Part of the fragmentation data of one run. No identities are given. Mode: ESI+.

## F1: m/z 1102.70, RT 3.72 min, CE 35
1084.63 68
1074.58 10
1044.54 34
971.42 8
893.40 12
892.63 13
891.84 8
876.39 9
874.39 5
857.38 4
779.42 6
746.09 5
666.24 100
665.37 97
648.47 32
647.20 28
632.51 6
608.31 11
607.45 11
599.27 10
537.19 5
515.49 7
504.61 4
486.37 27
485.34 23
372.31 5
340.25 5
339.27 7

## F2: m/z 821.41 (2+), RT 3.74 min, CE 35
1247.62 14
1246.48 29
1227.55 20
1226.45 28
1170.47 20
1169.45 24
1134.49 12
1133.52 21
962.42 14
813.50 21
812.72 100
804.58 45
800.07 14
799.13 17
791.04 17
739.14 34
733.58 20
726.11 10
725.10 21
702.07 14
683.03 29
682.37 43
677.09 19
669.07 29
668.31 21
583.58 11
478.31 17
396.29 11

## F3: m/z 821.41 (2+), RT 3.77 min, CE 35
1247.59 16
1246.60 28
1228.66 11
1227.53 23
1226.52 37
1170.60 19
1169.50 34
1134.38 14
1133.51 23
962.47 11
813.09 100
812.37 34
804.96 26
804.15 40
799.11 24
791.56 13
739.01 40
733.63 24
725.13 18
702.04 16
690.98 13
683.42 14
682.49 65
677.00 24
668.55 51
648.28 12
577.27 11
478.29 22

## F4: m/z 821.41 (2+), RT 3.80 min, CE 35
1247.56 24
1246.56 51
1227.53 22
1226.50 46
1170.47 20
1169.52 39
1134.63 19
1133.50 39
1070.57 18
962.57 19
813.46 18
812.72 100
804.59 68
803.85 23
799.10 28
739.05 55
733.59 33
724.85 25
690.82 18
682.96 42
682.30 70
677.07 34
668.99 23
668.24 44
648.48 20
577.28 19
478.19 20
396.35 18

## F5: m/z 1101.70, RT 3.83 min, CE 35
1083.55 27
1073.53 2
1043.39 15
988.36 2
970.55 6
892.44 9
891.49 6
745.28 4
665.25 100
647.29 29
632.44 2
607.24 9
598.31 3
514.32 3
504.43 2
486.30 7
485.26 14
339.22 4

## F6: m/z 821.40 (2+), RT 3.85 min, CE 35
1247.70 24
1246.60 53
1227.46 26
1226.53 50
1170.58 33
1169.44 42
1134.51 20
1133.58 32
962.50 21
813.09 100
812.31 47
804.53 69
803.77 32
799.02 34
791.77 22
738.99 68
733.60 29
724.82 22
702.14 23
691.47 20
690.84 20
682.89 36
682.23 59
676.83 25
668.44 84
648.31 27
478.35 23
396.21 20

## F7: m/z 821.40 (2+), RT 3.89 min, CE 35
1247.60 20
1246.62 37
1227.57 17
1226.56 38
1170.52 19
1169.53 33
1134.55 17
1133.43 31
1070.50 12
962.49 14
813.45 37
812.72 100
804.68 61
803.87 19
799.12 24
739.01 49
734.10 24
733.40 13
725.53 22
693.53 14
691.08 23
683.42 14
682.57 69
677.20 23
668.51 54
660.37 12
648.39 14
478.33 18

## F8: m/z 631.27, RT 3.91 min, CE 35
599.34 100
567.26 7
387.23 7
365.27 5
335.18 2

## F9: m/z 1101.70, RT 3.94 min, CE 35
1083.67 34
1043.46 16
988.50 4
970.45 7
892.50 8
891.60 5
859.38 4
834.30 2
745.48 2
665.27 100
647.26 24
632.28 5
619.39 4
607.44 11
598.35 3
504.26 3
486.35 6
485.31 17
391.32 3
372.30 3
339.18 4

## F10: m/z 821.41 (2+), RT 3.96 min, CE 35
1247.64 19
1246.58 40
1227.63 29
1226.56 50
1170.47 19
1169.57 39
1134.63 14
1133.55 30
1070.38 17
813.51 15
812.66 100
804.96 18
804.16 61
798.89 17
795.71 17
747.52 13
739.05 37
733.68 40
725.15 29
701.80 13
691.12 21
682.89 40
682.26 64
677.10 20
668.55 49
660.02 17
648.25 19
478.27 20

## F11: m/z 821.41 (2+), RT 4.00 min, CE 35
1247.63 23
1246.57 48
1227.59 20
1226.52 59
1170.50 20
1169.55 48
1134.54 17
1133.57 45
1070.40 20
962.51 19
813.49 24
812.79 100
804.89 21
804.17 66
799.07 40
739.12 51
733.58 35
724.84 20
690.71 21
682.94 50
682.30 66
676.86 20
668.54 66
648.35 21
577.53 21
478.25 33
421.26 17
396.30 16

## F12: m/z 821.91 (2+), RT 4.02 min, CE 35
1247.68 19
1246.58 34
1227.64 30
1226.57 45
1170.56 25
1169.40 37
1134.55 22
1133.57 44
962.44 19
813.50 51
812.74 100
804.93 32
804.18 68
800.14 17
799.16 31
747.34 23
739.05 63
733.64 23
724.99 28
702.19 20
693.58 17
690.87 16
682.96 49
682.21 92
676.95 23
668.46 50
660.08 21
478.29 35

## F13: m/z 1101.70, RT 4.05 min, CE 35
1083.59 28
1073.61 2
1043.85 4
1043.25 15
988.23 2
970.47 5
892.56 8
891.54 8
745.35 4
665.28 100
647.32 27
632.43 4
607.26 9
598.56 2
514.17 3
504.24 6
486.26 4
485.31 20
339.06 3

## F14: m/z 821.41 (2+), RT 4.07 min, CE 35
1247.56 22
1246.56 37
1227.56 20
1226.40 65
1170.58 27
1169.43 49
1134.49 19
1133.49 42
1070.45 17
1059.51 14
813.60 20
812.69 100
805.00 15
804.27 73
799.33 25
739.11 48
733.66 16
725.12 30
701.96 17
693.30 19
690.70 19
682.92 22
682.30 51
677.11 30
668.47 60
659.80 18
478.29 21
421.36 15

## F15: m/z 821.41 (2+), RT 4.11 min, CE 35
1247.60 20
1246.65 40
1227.49 25
1226.51 40
1170.64 17
1169.48 41
1134.58 15
1133.53 36
1070.31 16
1059.49 13
813.54 15
812.70 100
804.94 24
804.19 49
799.60 14
798.89 16
747.62 12
739.02 43
724.73 20
701.98 17
690.72 15
682.49 89
677.10 32
668.58 47
659.94 15
648.34 17
577.39 13
478.35 26

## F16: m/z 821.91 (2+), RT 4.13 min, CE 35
1247.59 30
1246.58 39
1227.50 32
1226.50 35
1170.62 18
1169.45 42
1141.61 15
1134.68 23
1133.55 45
962.48 15
813.60 36
812.77 100
805.05 26
804.25 54
798.88 21
739.14 54
733.53 31
724.93 20
690.85 15
682.54 74
680.38 15
677.08 25
669.51 16
668.59 53
583.46 19
577.31 19
478.29 23
396.24 19

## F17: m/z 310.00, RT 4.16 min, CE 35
282.02 100
267.94 56
247.19 7
246.10 62
245.14 8
244.03 29
240.05 3
211.16 3
210.09 3
209.17 5
208.02 5
204.04 15
202.07 12
180.07 2
177.05 6
175.04 3

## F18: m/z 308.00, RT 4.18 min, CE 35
280.09 100
266.05 57
245.16 12
244.14 82
237.99 2
223.07 4
215.94 3
209.15 8
208.11 6
202.06 28
180.04 3
175.13 9

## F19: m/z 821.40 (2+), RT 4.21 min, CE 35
1247.64 22
1246.54 55
1227.55 27
1226.50 71
1170.50 40
1169.45 50
1134.48 18
1133.53 49
962.48 24
813.09 100
812.43 44
804.51 72
803.75 29
799.22 43
791.67 18
747.60 18
738.94 36
733.35 25
725.14 44
693.48 21
691.12 27
682.61 88
677.05 33
668.52 64
648.35 19
577.33 19
478.38 26
396.23 19

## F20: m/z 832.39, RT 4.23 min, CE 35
824.10 100
815.98 21
815.27 41
813.33 5
812.08 20
811.43 38
809.80 9
803.57 13
802.78 14
794.81 6
782.09 6
747.57 7
729.94 5
713.47 38
712.84 40
704.50 23
703.59 11
702.24 19
695.60 10
692.22 9
680.57 5
679.74 8
648.32 6
606.37 15
605.35 71
583.37 9
376.16 6
366.28 5

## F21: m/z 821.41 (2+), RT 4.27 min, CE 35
1363.71 12
1247.64 13
1246.59 29
1227.54 24
1226.52 37
1170.63 18
1169.49 34
1134.63 14
1133.52 22
1070.56 13
962.43 15
813.48 37
812.72 100
805.05 23
804.27 43
799.23 22
738.93 31
733.68 21
725.46 11
702.09 14
690.93 20
683.10 29
682.36 51
677.06 21
668.59 47
577.31 11
478.26 17
396.18 17

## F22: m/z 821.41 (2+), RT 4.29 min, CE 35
1247.52 25
1246.63 52
1227.53 33
1226.50 48
1170.48 22
1169.44 50
1134.62 18
1133.50 42
1070.46 20
962.41 18
813.50 20
812.72 100
804.59 46
803.83 28
799.15 46
747.40 19
738.87 34
733.56 39
724.99 35
702.01 27
690.75 31
682.46 86
677.03 30
668.61 79
648.47 19
577.29 20
478.30 22
396.24 15

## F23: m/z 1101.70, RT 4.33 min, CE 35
1083.57 23
1073.39 3
1043.55 23
988.49 4
970.55 3
892.44 9
891.17 5
834.39 3
745.41 5
665.39 100
664.76 4
647.33 35
637.44 3
632.31 5
619.34 4
607.37 11
598.34 3
535.60 2
514.48 5
504.26 10
486.28 9
485.29 22
391.30 6
357.35 4
339.13 7

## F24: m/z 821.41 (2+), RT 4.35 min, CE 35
1247.53 18
1246.61 34
1227.58 27
1226.41 43
1170.61 17
1169.58 35
1134.64 15
1133.52 31
1070.43 15
962.57 12
813.46 13
812.73 100
804.54 41
803.81 19
798.94 23
738.78 22
733.65 26
725.49 12
724.73 14
690.96 27
682.55 79
677.07 28
668.58 62
660.07 15
648.36 14
583.22 12
577.26 14
478.35 20

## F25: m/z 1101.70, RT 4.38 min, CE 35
1083.67 28
1073.75 3
1043.44 19
988.65 3
970.43 7
892.53 9
891.52 7
834.39 4
833.55 4
745.35 3
712.37 4
665.33 100
647.26 31
632.43 5
607.29 10
598.37 2
536.28 3
504.26 6
486.27 6
485.28 16
372.25 5
357.32 3
339.08 9

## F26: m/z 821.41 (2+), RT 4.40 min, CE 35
1246.72 42
1227.50 34
1226.54 62
1170.55 29
1169.49 47
1133.49 35
962.46 16
813.50 19
812.72 100
804.90 32
804.16 77
799.23 45
738.88 40
733.80 22
730.15 21
725.08 40
702.09 26
699.89 16
690.82 21
683.02 32
682.33 87
668.52 74
660.65 16
659.77 16
583.46 19
577.23 27
478.26 17
396.34 21

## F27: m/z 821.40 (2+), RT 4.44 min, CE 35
1247.65 27
1246.59 49
1227.59 36
1226.49 60
1170.59 24
1169.56 51
1134.52 30
1133.57 49
1070.41 18
1059.59 23
962.35 19
813.50 20
812.63 100
805.03 21
804.23 75
798.96 24
795.55 21
738.89 33
733.69 32
725.48 22
724.78 20
682.87 26
682.25 70
677.23 41
673.58 23
668.59 58
648.37 23
478.26 27

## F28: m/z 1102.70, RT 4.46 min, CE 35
1084.65 50
1084.02 3
1074.65 4
1044.63 15
1043.88 9
989.60 5
971.52 9
893.50 3
892.32 18
874.68 2
834.94 6
746.40 3
745.12 3
666.32 100
665.28 53
648.38 24
647.35 18
633.46 4
608.53 8
607.19 3
599.29 2
515.48 4
505.33 3
504.31 5
487.39 5
486.41 13
485.40 9
339.29 4

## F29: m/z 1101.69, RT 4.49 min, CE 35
1083.52 34
1073.70 4
1043.44 17
988.46 2
970.48 4
892.31 5
891.40 7
875.26 4
859.39 3
778.50 3
745.33 3
665.43 100
647.30 28
637.22 2
632.06 4
619.51 2
607.28 10
598.54 3
536.14 2
514.43 3
504.22 5
486.33 7
485.35 17
391.26 5
357.17 3
339.29 8

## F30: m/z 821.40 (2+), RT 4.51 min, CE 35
1247.74 20
1246.70 36
1227.54 25
1226.46 44
1170.51 21
1169.48 34
1141.53 13
1134.62 17
1133.49 33
1070.57 14
812.70 100
804.91 14
804.26 35
799.53 16
798.86 20
738.81 31
733.71 18
725.06 22
691.47 15
690.82 13
682.41 75
677.48 14
676.86 14
668.51 49
660.09 15
648.40 14
478.26 20
421.26 13

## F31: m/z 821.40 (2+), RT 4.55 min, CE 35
1247.58 25
1246.62 37
1227.65 28
1226.54 38
1170.45 16
1169.53 49
1134.68 18
1133.57 32
1070.43 16
962.50 16
812.68 100
804.98 31
804.16 52
798.96 22
795.87 15
739.07 34
733.42 20
724.98 33
702.14 21
691.02 26
682.96 36
682.28 44
677.10 29
668.89 34
668.20 52
659.80 15
648.41 22
478.29 22

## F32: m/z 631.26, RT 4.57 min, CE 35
599.34 100
567.18 7
419.35 3
387.20 7
365.33 6
335.15 3

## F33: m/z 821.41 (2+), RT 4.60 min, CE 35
1247.57 32
1246.55 39
1227.47 39
1226.54 57
1170.52 15
1169.48 43
1133.47 32
1070.41 19
962.53 20
813.11 94
812.40 69
804.76 48
804.03 60
798.97 23
791.76 20
739.40 16
738.77 25
733.69 31
724.98 27
702.12 22
682.54 100
677.50 20
676.87 25
668.56 68
659.68 17
648.39 25
583.43 16
478.43 26

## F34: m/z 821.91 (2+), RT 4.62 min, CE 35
1247.62 24
1246.60 33
1227.50 28
1226.53 35
1170.51 20
1169.48 33
1134.51 15
1133.54 31
962.46 15
813.57 35
812.69 100
804.60 58
803.69 15
799.06 34
739.50 21
738.85 38
733.70 38
724.84 17
702.06 20
690.79 22
682.54 81
677.02 27
669.50 19
668.53 61
660.64 18
648.50 18
478.30 21
396.32 18

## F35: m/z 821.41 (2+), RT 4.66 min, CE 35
1247.73 19
1246.66 50
1227.62 23
1226.57 48
1170.49 25
1169.44 64
1134.60 17
1133.53 41
962.54 18
813.56 18
812.70 93
804.91 16
804.22 77
799.17 38
747.29 18
738.94 64
733.58 31
730.37 22
726.45 15
725.03 28
693.45 20
690.81 18
682.55 100
676.89 28
668.50 67
648.36 32
478.22 26
421.35 16

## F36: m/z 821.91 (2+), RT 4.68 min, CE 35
1247.64 23
1246.52 31
1227.49 30
1226.51 48
1170.69 19
1169.49 33
1134.55 18
1133.56 35
962.53 17
813.54 43
812.71 100
804.52 86
799.20 43
739.55 23
738.79 33
733.62 30
725.55 19
724.81 16
701.97 19
691.06 33
682.56 81
677.20 20
668.55 74
648.40 22
601.24 17
583.44 17
478.27 20
396.37 20

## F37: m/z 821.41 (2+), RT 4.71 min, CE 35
1363.77 22
1247.63 27
1246.56 60
1227.59 36
1226.53 63
1170.49 28
1169.50 63
1133.51 51
1070.41 33
962.42 24
813.30 69
812.52 85
804.89 30
804.16 78
798.84 37
738.98 63
733.33 24
724.84 38
702.05 33
690.96 33
682.97 38
682.30 100
677.13 45
668.54 88
648.36 24
600.81 21
577.39 24
478.35 37

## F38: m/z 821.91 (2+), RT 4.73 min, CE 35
1247.67 19
1246.59 31
1227.58 20
1226.49 36
1170.59 23
1169.52 37
1134.58 15
1133.52 34
962.45 18
813.57 27
812.72 100
805.12 23
804.16 51
799.13 35
739.07 43
733.52 31
725.39 34
702.10 21
691.66 15
690.87 13
682.92 45
682.26 51
676.96 23
668.56 66
660.31 15
648.27 14
478.24 20
396.31 15

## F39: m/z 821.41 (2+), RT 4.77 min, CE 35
1247.62 20
1246.55 28
1227.52 31
1226.56 36
1170.50 23
1169.49 27
1141.52 11
1134.60 20
1133.57 32
1070.43 13
1059.42 11
813.12 100
812.40 55
805.08 31
804.20 43
799.66 21
798.83 12
738.99 36
733.70 22
725.10 20
702.14 13
682.98 42
682.33 41
677.07 29
669.51 12
668.53 49
478.31 23
396.31 15

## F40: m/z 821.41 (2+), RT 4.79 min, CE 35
1363.68 17
1247.63 18
1246.53 54
1227.61 22
1226.49 47
1170.62 19
1169.48 43
1134.46 17
1133.50 25
1070.49 17
962.53 20
812.68 100
804.24 66
799.54 19
798.89 18
739.46 15
738.79 27
733.52 39
725.10 22
690.82 26
682.50 98
677.00 32
673.59 14
668.54 63
660.23 16
648.38 17
478.30 28
396.30 15

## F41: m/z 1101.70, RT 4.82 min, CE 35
1083.53 24
1073.44 3
1043.51 17
988.28 2
970.45 2
892.52 6
891.57 3
875.53 2
874.67 2
834.43 2
745.07 5
665.25 100
647.31 29
632.36 3
619.42 3
607.40 13
598.39 5
518.27 2
514.44 4
504.34 3
486.29 7
485.30 14
391.22 3
372.21 3
357.25 4
339.23 4

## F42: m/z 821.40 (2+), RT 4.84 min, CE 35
1247.64 18
1246.64 49
1227.58 20
1226.55 66
1170.58 26
1169.49 58
1134.56 23
1133.57 47
1070.33 18
813.11 70
812.45 56
804.45 62
803.72 27
799.10 43
747.51 14
739.02 53
733.58 41
724.89 19
702.12 17
690.97 32
682.44 100
677.10 29
668.56 79
659.61 20
648.29 32
478.27 36
421.32 17
396.19 22

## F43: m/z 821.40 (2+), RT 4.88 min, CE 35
1247.63 26
1246.63 55
1227.54 23
1226.54 64
1170.50 21
1169.53 39
1134.50 18
1133.47 30
1070.39 17
1059.56 16
962.46 22
813.50 17
812.72 100
804.30 64
799.12 24
747.43 16
739.06 42
733.61 25
725.19 22
701.86 15
690.86 16
682.51 76
676.85 19
668.53 68
648.40 15
583.46 14
478.35 27
396.33 22

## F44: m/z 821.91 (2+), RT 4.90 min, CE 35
1247.55 25
1246.56 29
1227.50 30
1226.54 30
1170.54 25
1169.50 37
1134.57 17
1133.52 25
1070.41 15
962.51 13
813.60 28
812.74 100
804.63 50
803.77 14
799.11 21
739.51 23
738.76 25
733.60 31
726.17 14
725.11 26
702.28 20
691.10 28
683.04 23
682.32 63
677.16 21
668.57 52
648.38 18
478.33 17

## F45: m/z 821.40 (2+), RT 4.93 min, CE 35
1247.58 15
1246.63 37
1227.55 23
1226.50 43
1170.51 26
1169.55 35
1134.64 14
1133.47 36
1070.44 14
962.49 16
812.75 100
804.44 45
803.75 20
799.23 28
791.74 16
747.39 14
739.10 41
733.51 26
725.04 23
701.95 15
691.18 28
682.99 23
682.29 56
677.00 22
668.42 64
648.26 21
478.35 23
396.33 16

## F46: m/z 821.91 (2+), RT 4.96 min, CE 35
1247.47 18
1246.69 41
1227.50 40
1226.49 61
1170.48 22
1169.53 43
1134.47 21
1133.55 30
962.47 27
813.61 35
812.97 100
812.35 55
804.46 75
799.63 17
791.10 22
739.06 79
733.70 30
725.08 35
693.34 17
691.47 17
690.82 19
682.98 47
682.36 40
677.18 29
668.51 73
648.32 31
577.32 17
478.30 28

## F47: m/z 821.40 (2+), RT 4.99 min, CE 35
1247.63 25
1246.55 26
1227.56 23
1226.52 36
1170.48 18
1169.45 36
1134.51 19
1133.54 31
813.54 35
812.72 100
805.07 29
804.27 49
799.14 25
791.40 14
739.11 48
733.55 22
725.12 22
702.39 14
690.85 13
683.44 13
682.45 76
677.08 31
669.60 16
668.57 59
648.36 15
583.44 17
478.26 20
396.42 16

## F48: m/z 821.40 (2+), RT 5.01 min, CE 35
1246.71 43
1227.58 16
1226.44 46
1170.49 20
1169.52 37
1134.64 19
1133.54 27
1076.61 13
1070.43 16
962.46 16
813.41 14
812.67 100
804.13 42
799.08 32
792.14 12
738.97 28
733.58 27
725.12 16
701.87 11
693.50 16
690.85 21
682.45 74
677.06 27
668.89 20
668.26 28
648.33 13
478.30 22
396.26 13

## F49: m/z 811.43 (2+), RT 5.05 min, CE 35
1223.53 3
1222.54 7
1221.56 7
1166.57 5
1165.58 16
1164.52 19
1066.54 7
1065.51 8
995.42 3
994.42 3
801.82 7
794.08 7
793.22 9
788.58 20
787.83 8
780.30 3
773.62 3
737.04 100
736.38 57
727.77 6
723.56 3
722.78 18
680.99 14
680.17 65
666.52 14
665.85 6
456.27 3
308.22 3

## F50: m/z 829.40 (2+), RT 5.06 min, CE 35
1058.53 15
1016.79 17
1016.02 12
942.81 12
929.76 13
920.78 13
898.58 12
813.61 13
811.68 24
793.83 13
782.59 42
780.69 14
772.89 19
756.71 13
754.68 29
715.87 26
714.84 100
713.70 14
712.75 14
701.35 12
672.73 19
671.81 13
670.86 17
642.73 16
640.06 15
583.37 45
444.81 15
442.96 16

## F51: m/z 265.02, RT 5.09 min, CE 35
241.83 19
223.95 100

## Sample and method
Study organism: Hevea brasiliensis
Instrument: LTQ-FT (Thermo Fisher Scientific)
Sample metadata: tissue: leaf; isolate: KDRI2022_MSR1_SSP002; organism: Hevea brasiliensis
Study: Hevea brasiliensis leaf metabolite analysis
Repository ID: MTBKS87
